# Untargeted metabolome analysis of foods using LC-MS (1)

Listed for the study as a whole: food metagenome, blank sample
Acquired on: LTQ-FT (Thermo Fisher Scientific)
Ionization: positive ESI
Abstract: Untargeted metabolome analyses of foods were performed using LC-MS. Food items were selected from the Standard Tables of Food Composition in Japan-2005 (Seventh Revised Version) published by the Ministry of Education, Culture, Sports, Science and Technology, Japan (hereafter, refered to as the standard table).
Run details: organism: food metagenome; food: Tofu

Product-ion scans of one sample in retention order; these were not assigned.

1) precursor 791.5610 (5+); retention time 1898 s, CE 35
m/z = 750.662 774.396 866.529 1043.503 1937.175 1943.823 1966.365 1985.375 1995.244 1996.743
Height = 555 369 385 213 254 265 332 390 353 999

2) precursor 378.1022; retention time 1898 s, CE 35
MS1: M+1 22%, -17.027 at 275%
m/z = 199.098 303.004 329.917 334.327 342.826 360.805 365.859 373.028
Height = 168 50 55 46 137 999 70 40

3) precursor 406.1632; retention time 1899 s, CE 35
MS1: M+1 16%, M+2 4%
m/z = 259.095 277.165 388.118
Height = 999 138 40

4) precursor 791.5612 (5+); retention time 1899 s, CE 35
m/z = 774.036 1043.248 1149.125 1154.436 1820.464 1866.919 1898.572 1918.145 1951.537 1956.450
Height = 616 599 565 604 596 936 565 999 912 529

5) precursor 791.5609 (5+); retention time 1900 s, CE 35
m/z = 774.113 866.487 1043.351 1154.572 1933.004 1959.606 1967.235 1970.452 1973.775 1986.820
Height = 666 510 490 351 803 522 350 544 361 999

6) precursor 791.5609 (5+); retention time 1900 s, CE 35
m/z = 774.340 823.690 866.372 1847.978 1944.032 1951.182 1954.910 1969.586 1982.878 1988.098
Height = 135 134 127 265 999 217 243 163 467 126

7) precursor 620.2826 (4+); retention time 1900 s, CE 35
m/z = 584.016 588.457 748.851 749.640 1906.231 1925.789 1947.341 1958.091 1981.597 1984.937
Height = 272 797 394 319 275 446 390 612 999 513

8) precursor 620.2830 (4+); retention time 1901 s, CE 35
m/z = 588.261 1906.724 1922.095 1933.075 1941.533 1974.308 1980.035
Height = 64 58 65 61 130 324 999

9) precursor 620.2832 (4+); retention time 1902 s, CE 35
m/z = 582.201 584.145 588.244 706.021 735.302 748.895 749.522 872.626 1971.096 1985.695
Height = 334 303 999 234 255 311 248 234 252 644

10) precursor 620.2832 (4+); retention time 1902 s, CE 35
m/z = 582.271 584.160 588.513 705.972 735.428 748.945 778.186 872.825 1996.077 1999.547
Height = 229 239 999 205 245 329 333 209 588 336

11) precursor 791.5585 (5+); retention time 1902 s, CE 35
m/z = 750.598 774.063 866.249 1043.094 1942.084 1959.519 1976.785 1984.765 1990.153 1999.532
Height = 161 170 157 134 181 132 352 131 142 999

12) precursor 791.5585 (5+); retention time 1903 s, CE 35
m/z = 759.949 774.188 1043.296 1815.290 1908.554 1936.500 1951.116 1976.977 1990.102 1994.404
Height = 437 534 479 356 869 659 629 734 378 999

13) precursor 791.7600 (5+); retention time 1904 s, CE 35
m/z = 1937.527 1941.260 1953.457 1958.836 1971.727 1975.258 1977.722 1987.465 1996.310 1998.360
Height = 136 416 188 105 97 97 112 999 221 125

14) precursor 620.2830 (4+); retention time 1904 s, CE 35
m/z = 579.301 582.264 588.343 735.383 749.085 777.969 872.655 1919.064 1967.172 1993.045
Height = 180 401 999 292 540 352 191 212 341 284

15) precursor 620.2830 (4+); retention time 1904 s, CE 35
m/z = 582.062 583.891 588.259 735.280 748.938 749.621 1952.565 1963.399 1974.916 1989.294
Height = 248 288 999 260 634 269 990 491 353 249

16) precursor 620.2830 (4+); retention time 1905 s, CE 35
m/z = 582.148 588.261 588.930 749.081 778.044 1931.556 1962.638 1971.677 1983.563 1987.031
Height = 378 565 247 641 454 247 348 267 999 257

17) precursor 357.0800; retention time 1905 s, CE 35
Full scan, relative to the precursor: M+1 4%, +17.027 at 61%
m/z = 147.104 242.026 251.209 257.227 293.084 311.719 312.991 315.734 342.402 347.918
Height = 871 855 291 485 280 999 454 304 685 837

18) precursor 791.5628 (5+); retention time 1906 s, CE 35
m/z = 612.043 773.885 1116.576 1911.835 1944.547 1969.746 1971.387 1973.728 1976.609 1978.455
Height = 363 389 630 650 457 344 999 413 352 494

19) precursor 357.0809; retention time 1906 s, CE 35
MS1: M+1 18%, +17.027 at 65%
m/z = 147.025 231.194 242.256 263.801 292.893 303.362 310.158 333.847 338.946 348.847
Height = 565 116 137 106 111 301 168 114 999 315

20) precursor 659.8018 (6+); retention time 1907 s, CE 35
m/z = 494.445 750.470 782.770 823.591 837.727 1955.502 1968.102 1971.525 1994.198 1999.632
Height = 182 178 999 239 529 305 162 243 611 209

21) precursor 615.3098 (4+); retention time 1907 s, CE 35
m/z = 585.579 592.398 597.026 606.769 657.122 703.194 709.088 742.729 761.748 1948.317
Height = 412 999 822 250 292 247 829 685 348 497

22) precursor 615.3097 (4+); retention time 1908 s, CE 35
m/z = 592.225 593.096 709.346 742.578 1864.688 1905.932 1923.369 1968.257 1989.597 1995.545
Height = 169 143 154 159 105 330 195 188 310 999

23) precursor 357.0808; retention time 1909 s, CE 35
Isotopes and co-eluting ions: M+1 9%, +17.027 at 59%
m/z = 147.036 173.020 298.329 311.066 315.806 334.953 336.317 338.223 339.118 348.180
Height = 170 131 145 203 472 158 116 552 999 581

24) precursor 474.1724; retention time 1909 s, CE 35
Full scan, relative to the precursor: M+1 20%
m/z = 327.162 345.246 456.289
Height = 999 225 215

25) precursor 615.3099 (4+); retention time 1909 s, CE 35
m/z = 585.456 592.294 596.817 606.500 709.027 742.671 761.865 1910.309 1977.185 1988.015
Height = 346 799 819 320 639 999 429 778 915 348

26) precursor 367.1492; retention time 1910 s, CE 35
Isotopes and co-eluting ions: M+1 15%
m/z = 229.241 271.047 331.092 349.137
Height = 86 44 114 999

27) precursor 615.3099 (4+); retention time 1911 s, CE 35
m/z = 585.661 592.443 596.910 606.693 709.131 742.718 761.616 1956.563 1970.335 1983.385
Height = 335 752 740 546 920 999 352 445 273 312

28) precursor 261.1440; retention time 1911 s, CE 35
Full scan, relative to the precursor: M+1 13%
m/z = 86.020 132.048 198.205 243.044 244.131
Height = 195 999 75 149 404

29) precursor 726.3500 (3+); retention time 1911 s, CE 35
m/z = 682.659 713.640 714.933 838.671 902.762 966.716 1023.334 1024.322 1975.698 1992.593
Height = 293 263 176 297 705 484 999 414 288 168

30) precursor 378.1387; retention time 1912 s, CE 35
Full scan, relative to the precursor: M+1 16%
m/z = 179.935 199.059 342.915 358.111 359.993 360.735 369.875
Height = 60 544 82 42 92 999 41

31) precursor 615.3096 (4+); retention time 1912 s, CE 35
m/z = 585.629 589.673 592.448 597.039 606.735 656.998 703.160 709.023 742.668 761.859
Height = 587 211 599 551 519 170 189 999 707 571

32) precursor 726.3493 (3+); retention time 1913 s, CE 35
m/z = 838.752 902.661 966.711 1023.223 1024.130 1906.883 1965.104 1973.739 1985.383 1991.545
Height = 446 504 607 999 418 386 486 279 297 297

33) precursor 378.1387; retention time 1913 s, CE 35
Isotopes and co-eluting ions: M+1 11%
m/z = 179.947 198.972 343.006 360.675
Height = 118 655 42 999

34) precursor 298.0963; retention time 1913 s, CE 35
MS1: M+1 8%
m/z = 136.032 162.996
Height = 999 117

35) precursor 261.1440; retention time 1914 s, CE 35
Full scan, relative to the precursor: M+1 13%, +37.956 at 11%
m/z = 85.964 132.023 198.145 243.090 244.068
Height = 120 999 93 129 379

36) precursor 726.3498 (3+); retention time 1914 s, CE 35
m/z = 715.045 902.782 966.797 967.438 1023.017 1023.778 1804.129 1831.324 1872.284 1902.432
Height = 587 887 569 444 521 999 668 642 763 699

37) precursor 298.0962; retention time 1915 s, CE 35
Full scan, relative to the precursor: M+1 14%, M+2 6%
m/z = 135.954 162.903
Height = 999 103

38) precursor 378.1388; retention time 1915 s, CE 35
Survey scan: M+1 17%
m/z = 180.058 199.047 215.809 359.998 360.885
Height = 54 595 47 184 999

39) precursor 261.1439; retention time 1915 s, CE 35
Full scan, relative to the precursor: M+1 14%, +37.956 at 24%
m/z = 85.926 131.915 198.156 243.087 244.089
Height = 190 999 103 133 429

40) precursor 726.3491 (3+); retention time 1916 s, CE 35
m/z = 682.628 713.445 715.305 902.744 1023.490 1951.425 1977.581 1981.442 1987.043 1990.954
Height = 428 244 218 364 895 341 456 599 393 999

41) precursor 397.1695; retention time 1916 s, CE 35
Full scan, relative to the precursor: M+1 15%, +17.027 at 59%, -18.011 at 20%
m/z = 191.093 235.172 294.151 317.276 356.114 360.922 372.830 374.068 378.974 380.038
Height = 68 621 67 80 209 82 82 77 999 217

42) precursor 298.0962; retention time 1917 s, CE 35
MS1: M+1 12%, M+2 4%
m/z = 135.981 162.961
Height = 999 106

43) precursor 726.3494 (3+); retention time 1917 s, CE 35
m/z = 673.383 682.685 902.589 966.722 1023.437 1917.197 1938.748 1960.317 1969.293 1982.815
Height = 454 537 559 463 999 968 547 905 708 592

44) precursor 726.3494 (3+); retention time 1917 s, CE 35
m/z = 715.021 902.696 966.718 1023.286 1024.186 1975.665 1976.948 1990.801 1995.432 1999.182
Height = 323 411 438 999 316 369 753 493 547 544

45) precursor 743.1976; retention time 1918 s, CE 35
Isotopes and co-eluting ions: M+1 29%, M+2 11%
m/z = 383.209 532.992 599.926 614.464 651.784 692.930 712.410 730.275 731.360 734.479
Height = 999 323 237 168 303 332 159 520 205 167

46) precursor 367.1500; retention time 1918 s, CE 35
m/z = 229.080 271.091 331.132 349.135
Height = 65 60 158 999

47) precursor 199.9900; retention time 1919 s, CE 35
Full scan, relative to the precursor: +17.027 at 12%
m/z = 156.160 158.852 182.203
Height = 77 999 65

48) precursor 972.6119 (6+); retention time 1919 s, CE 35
m/z = 920.958 943.432 947.694 956.919 1066.672 1873.842 1955.986 1959.994 1987.223 1993.594
Height = 436 344 415 779 370 553 661 701 536 999

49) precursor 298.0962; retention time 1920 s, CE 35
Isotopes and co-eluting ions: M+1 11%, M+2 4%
m/z = 135.938 136.934 162.926 163.960
Height = 999 397 104 63

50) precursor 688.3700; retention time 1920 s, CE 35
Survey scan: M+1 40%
m/z = 241.293 327.296 343.035 416.503 462.809 640.532 644.942 646.757 670.012 679.003
Height = 326 174 198 162 164 154 158 410 249 999

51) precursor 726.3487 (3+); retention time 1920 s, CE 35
m/z = 673.318 902.604 1023.410 1933.339 1941.553 1946.336 1951.082 1952.005 1968.350 1972.855
Height = 163 300 492 285 144 251 276 588 999 918

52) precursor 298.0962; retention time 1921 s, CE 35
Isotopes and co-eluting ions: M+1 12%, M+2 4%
m/z = 135.967 136.975 144.964 162.930 164.083
Height = 999 477 55 103 56

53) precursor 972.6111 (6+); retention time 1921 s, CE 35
m/z = 891.520 920.859 947.871 950.831 956.948 1885.939 1974.974 1988.608 1997.945 1998.767
Height = 279 342 249 317 788 464 638 683 467 999

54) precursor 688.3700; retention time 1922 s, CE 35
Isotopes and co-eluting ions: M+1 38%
m/z = 298.071 597.794 613.638 622.026 634.117 642.917 664.529 669.101 670.143 671.254
Height = 373 532 481 649 441 999 384 668 641 414

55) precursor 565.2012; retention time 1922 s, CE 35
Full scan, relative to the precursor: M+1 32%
m/z = 188.004 205.064 455.921 507.356 526.638 529.250 539.872 546.265 547.141 555.849
Height = 320 999 124 96 90 128 105 121 129 113

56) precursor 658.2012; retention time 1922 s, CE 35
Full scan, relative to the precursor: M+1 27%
m/z = 529.214 580.732 585.967 592.456 624.122 627.886 635.404 636.694 643.183 647.400
Height = 315 379 363 307 427 380 855 845 463 999

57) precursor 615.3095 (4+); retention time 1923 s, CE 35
m/z = 585.513 592.316 596.830 606.537 703.058 709.044 742.749 761.793 1953.010 1981.019
Height = 468 999 761 271 330 906 887 493 281 336

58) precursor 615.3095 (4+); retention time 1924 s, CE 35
m/z = 585.594 586.210 589.932 592.474 597.039 606.565 685.063 709.147 742.630 762.138
Height = 295 212 355 999 876 434 210 964 617 357

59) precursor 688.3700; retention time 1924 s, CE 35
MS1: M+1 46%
m/z = 541.441 580.366 629.299 630.659 631.359 665.558 669.484 670.434 677.282 679.328
Height = 665 516 538 793 679 538 999 719 952 478

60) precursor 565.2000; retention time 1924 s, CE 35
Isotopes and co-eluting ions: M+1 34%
m/z = 188.023 205.025 435.257 507.927 543.102 547.032
Height = 208 999 50 62 49 58

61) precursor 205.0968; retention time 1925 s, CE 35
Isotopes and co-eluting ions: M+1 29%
m/z = 188.009
Height = 999

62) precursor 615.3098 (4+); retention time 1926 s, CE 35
m/z = 585.546 592.373 596.899 606.717 708.781 709.407 742.326 742.979 761.738 1975.951
Height = 688 939 999 394 656 533 437 441 759 498

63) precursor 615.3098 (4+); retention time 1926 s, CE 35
m/z = 585.614 589.840 592.446 596.886 606.978 709.097 742.607 743.330 761.901 795.631
Height = 504 341 871 575 447 999 608 304 423 222

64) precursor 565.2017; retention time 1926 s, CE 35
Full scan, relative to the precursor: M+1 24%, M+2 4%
m/z = 188.047 205.062 378.432 427.671 463.491 504.007 526.442 536.369 537.784 547.396
Height = 395 999 72 91 92 53 143 109 94 77

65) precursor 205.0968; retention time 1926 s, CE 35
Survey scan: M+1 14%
m/z = 188.043
Height = 999

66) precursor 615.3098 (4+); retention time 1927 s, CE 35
m/z = 585.662 592.415 597.130 606.729 708.981 709.622 736.832 742.755 761.937 1999.931
Height = 496 761 672 641 732 366 321 999 336 445

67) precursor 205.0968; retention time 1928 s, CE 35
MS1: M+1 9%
m/z = 188.069
Height = 999

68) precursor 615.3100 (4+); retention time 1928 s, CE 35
m/z = 585.760 590.083 592.566 596.711 597.363 606.657 709.103 742.718 761.487 762.291
Height = 324 181 709 383 194 309 999 642 218 293

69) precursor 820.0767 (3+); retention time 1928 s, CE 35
m/z = 742.628 755.264 789.522 795.365 928.232 984.972 1053.248 1054.013 1062.969 1951.310
Height = 802 318 504 325 406 516 367 477 999 985

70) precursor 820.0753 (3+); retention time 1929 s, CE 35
m/z = 743.096 789.274 795.303 928.268 984.803 1053.290 1062.893 1989.730 1991.230 1991.962
Height = 367 247 260 335 254 241 277 999 649 277

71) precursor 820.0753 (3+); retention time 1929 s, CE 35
m/z = 742.619 808.338 1062.753 1913.989 1943.198 1946.054 1955.732 1971.253 1981.278 1996.167
Height = 106 90 165 255 256 202 170 999 320 157

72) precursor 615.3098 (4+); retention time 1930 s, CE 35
m/z = 592.388 597.127 606.835 709.092 742.746 762.081 795.806 1939.617 1956.449 1988.490
Height = 587 389 294 999 401 409 295 353 272 322

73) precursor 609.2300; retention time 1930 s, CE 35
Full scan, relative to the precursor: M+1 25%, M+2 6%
m/z = 188.010 205.030 224.882 566.834 577.784 581.887 596.576 599.805
Height = 177 999 45 81 45 93 44 95

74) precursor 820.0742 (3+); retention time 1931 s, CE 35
m/z = 1826.500 1896.131 1952.325 1957.480 1964.031 1983.419 1989.689 1995.898 1997.143 1998.736
Height = 146 51 79 100 138 110 75 999 69 136

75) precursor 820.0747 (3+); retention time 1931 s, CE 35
m/z = 742.748 928.070 1063.581 1938.153 1953.870 1956.677 1963.344 1966.618 1994.650 1995.489
Height = 293 224 210 355 428 368 582 200 209 999

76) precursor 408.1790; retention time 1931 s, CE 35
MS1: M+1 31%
m/z = 261.135 262.138 279.143
Height = 49 205 999

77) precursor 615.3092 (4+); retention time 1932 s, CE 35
m/z = 585.671 592.454 596.970 709.125 742.691 761.747 1908.910 1979.948 1984.931 1994.188
Height = 441 857 613 978 834 834 999 414 628 599

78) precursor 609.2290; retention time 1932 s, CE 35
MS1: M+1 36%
m/z = 188.018 205.103 225.086 504.444 556.618 563.835 590.911 598.619
Height = 228 999 95 50 43 52 58 60

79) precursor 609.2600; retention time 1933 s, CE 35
m/z = 187.953 205.030 207.139 225.069 532.009 591.152
Height = 279 999 66 54 43 73

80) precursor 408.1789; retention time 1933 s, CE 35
m/z = 262.094 279.075 390.128
Height = 138 999 64

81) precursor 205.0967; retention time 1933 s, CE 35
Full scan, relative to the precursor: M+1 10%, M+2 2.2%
m/z = 189.079
Height = 999

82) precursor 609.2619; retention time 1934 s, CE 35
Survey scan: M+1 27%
m/z = 188.042 205.002 207.053 225.075 386.934 566.125 590.448 591.424 599.796
Height = 360 999 121 111 41 51 43 62 76

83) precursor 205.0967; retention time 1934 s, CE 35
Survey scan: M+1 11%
m/z = 188.177 189.077
Height = 44 999

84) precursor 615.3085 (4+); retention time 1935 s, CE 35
m/z = 592.402 596.809 709.031 742.767 761.642 1913.944 1953.717 1972.849 1980.830 1992.083
Height = 193 147 204 165 212 999 180 137 225 118

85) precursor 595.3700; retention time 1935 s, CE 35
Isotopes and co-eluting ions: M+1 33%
m/z = 204.985 390.903 424.416 485.806 518.564 551.982 558.891 568.419 582.622 587.143
Height = 999 469 210 177 339 206 624 875 246 427

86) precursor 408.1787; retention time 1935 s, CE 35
m/z = 262.180 279.103 319.292
Height = 134 999 53

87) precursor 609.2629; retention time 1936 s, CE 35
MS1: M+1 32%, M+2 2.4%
m/z = 188.136 204.992 206.923 225.107 386.760 504.290 564.068 591.256 596.507
Height = 222 999 107 222 53 49 60 119 41

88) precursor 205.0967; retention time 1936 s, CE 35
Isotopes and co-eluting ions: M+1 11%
m/z = 188.112 189.075
Height = 62 999

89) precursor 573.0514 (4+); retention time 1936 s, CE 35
m/z = 433.340 525.635 663.654 700.430 706.380 872.740 1971.505 1974.515 1988.692 1990.203
Height = 779 384 541 412 330 650 999 370 969 516

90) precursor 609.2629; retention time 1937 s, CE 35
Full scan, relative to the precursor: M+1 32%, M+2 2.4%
m/z = 188.915 204.943 206.131 207.046 224.948 498.816 518.482 560.925 591.303 600.110
Height = 290 999 418 269 232 180 115 211 252 104

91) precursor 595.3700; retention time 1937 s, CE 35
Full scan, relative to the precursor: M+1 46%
m/z = 204.961 433.239 461.031 516.064 518.478 540.945 559.071 574.218 577.120 586.841
Height = 999 385 339 487 550 451 456 467 695 676

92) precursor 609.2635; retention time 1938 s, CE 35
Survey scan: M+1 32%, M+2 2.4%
m/z = 188.067 189.014 205.062 206.063 206.944 224.805 225.878 589.698 591.285 592.239
Height = 334 174 999 129 150 311 111 113 142 236

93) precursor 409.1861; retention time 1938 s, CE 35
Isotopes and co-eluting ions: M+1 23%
m/z = 188.062 205.071 263.147 279.109 280.092 389.984 391.187
Height = 299 999 55 250 728 44 48

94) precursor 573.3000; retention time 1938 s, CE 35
m/z = 433.285 490.910 514.581 525.554 528.848 531.907 544.340 546.443 561.337 564.247
Height = 999 186 160 421 283 165 235 390 274 243

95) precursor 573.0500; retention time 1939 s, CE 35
m/z = 433.375 434.435 520.360 521.026 525.604 529.853 534.874 544.243 546.433 564.581
Height = 999 182 245 227 729 260 201 355 410 264

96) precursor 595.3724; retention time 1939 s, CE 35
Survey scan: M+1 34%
m/z = 205.203 380.446 383.416 391.052 492.698 497.419
Height = 999 84 110 167 810 67

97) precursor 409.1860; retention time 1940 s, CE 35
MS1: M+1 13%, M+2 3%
m/z = 188.117 205.083 263.019 278.976 280.170 391.064 400.140
Height = 119 999 46 207 422 74 71

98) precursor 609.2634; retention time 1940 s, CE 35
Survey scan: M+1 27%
m/z = 187.986 189.081 204.973 206.039 207.091 225.010 225.967 386.932 591.327 592.203
Height = 319 150 999 251 251 307 95 94 103 150

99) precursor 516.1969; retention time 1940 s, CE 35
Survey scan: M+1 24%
m/z = 188.083 205.053 311.914 355.363 364.907 401.270 485.433 497.780 504.819 507.838
Height = 467 999 77 40 55 410 93 111 197 161

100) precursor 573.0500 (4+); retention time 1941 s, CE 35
m/z = 433.234 663.686 700.376 873.076 1864.261 1952.138 1976.729 1993.305 1994.253 1994.948
Height = 639 356 427 478 765 904 891 477 999 971

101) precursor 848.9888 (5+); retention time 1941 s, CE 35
m/z = 1002.326 1006.824 1031.645 1872.497 1875.896 1934.660 1944.177 1977.998 1993.071 1995.308
Height = 290 245 578 432 315 307 759 320 999 272

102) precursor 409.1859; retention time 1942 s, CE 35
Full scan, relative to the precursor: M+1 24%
m/z = 146.077 188.099 205.067 261.907 279.075 280.109 384.396
Height = 63 227 999 46 169 259 46

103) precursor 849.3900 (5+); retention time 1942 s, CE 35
m/z = 1002.339 1027.300 1031.650 1921.719 1963.505 1968.735 1974.650 1975.297 1975.980 1980.173
Height = 688 541 999 488 447 465 745 641 559 660

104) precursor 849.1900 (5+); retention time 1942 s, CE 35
m/z = 821.925 1002.236 1006.859 1031.571 1937.298 1980.182 1980.928 1984.838 1993.771 1997.749
Height = 196 214 177 283 569 164 999 465 335 187

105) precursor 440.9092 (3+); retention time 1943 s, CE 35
m/z = 199.022 497.793 498.509 553.257 553.961 562.054 611.708
Height = 57 91 49 234 45 999 92

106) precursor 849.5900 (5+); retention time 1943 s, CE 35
m/z = 802.232 805.805 821.972 825.656 985.255 1002.414 1006.918 1027.086 1031.779 1979.697
Height = 282 146 344 257 250 587 431 531 999 157

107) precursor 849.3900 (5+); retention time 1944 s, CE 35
m/z = 821.913 825.520 1002.498 1007.002 1027.215 1031.664 1879.201 1918.200 1991.799 1996.453
Height = 302 451 558 524 588 999 253 260 668 394

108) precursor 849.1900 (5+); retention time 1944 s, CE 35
m/z = 821.935 825.542 1002.386 1006.832 1027.094 1031.604 1975.473 1982.023 1994.750 1995.537
Height = 487 252 697 559 377 999 324 252 520 668

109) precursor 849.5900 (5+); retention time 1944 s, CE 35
m/z = 821.933 825.709 985.208 1002.637 1007.135 1027.235 1031.722 1955.480 1982.164 1990.184
Height = 342 189 276 427 330 290 999 146 355 298

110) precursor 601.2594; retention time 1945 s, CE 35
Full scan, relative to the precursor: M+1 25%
m/z = 188.038 204.993 361.114 378.864 397.140 478.412 511.107 558.991 560.854 582.918
Height = 481 999 58 340 77 82 91 71 63 67

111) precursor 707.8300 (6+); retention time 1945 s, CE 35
m/z = 805.593 821.819 1891.597 1933.508 1968.350 1970.767 1982.323 1990.065 1995.735 1997.996
Height = 563 660 890 409 944 450 658 999 360 380

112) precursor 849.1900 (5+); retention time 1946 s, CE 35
m/z = 802.218 821.712 823.544 825.448 985.013 1002.332 1006.868 1027.124 1031.637 1985.666
Height = 135 221 142 301 258 497 443 320 999 316

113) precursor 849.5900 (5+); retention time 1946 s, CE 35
m/z = 802.218 820.103 821.963 825.608 985.156 1002.476 1006.983 1027.211 1031.730 1924.134
Height = 95 109 333 207 200 505 378 322 999 92

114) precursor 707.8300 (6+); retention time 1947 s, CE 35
m/z = 685.067 788.317 802.068 805.498 821.863 825.369 866.216 1002.390 1006.720 1982.724
Height = 231 271 819 617 999 634 260 825 571 354

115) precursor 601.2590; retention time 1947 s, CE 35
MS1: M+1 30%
m/z = 187.996 204.995 379.145 503.185 583.658 592.471
Height = 117 999 43 47 133 41

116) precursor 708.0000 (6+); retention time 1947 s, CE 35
m/z = 788.253 802.016 805.735 822.052 825.563 1002.400 1006.856 1956.885 1989.341 1994.534
Height = 234 451 459 999 555 703 574 233 421 656

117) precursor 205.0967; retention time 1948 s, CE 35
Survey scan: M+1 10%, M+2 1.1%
m/z = 187.998
Height = 999

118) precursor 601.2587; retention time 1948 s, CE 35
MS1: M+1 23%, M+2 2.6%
m/z = 188.070 205.051 379.130 396.880 582.878
Height = 467 999 138 63 58
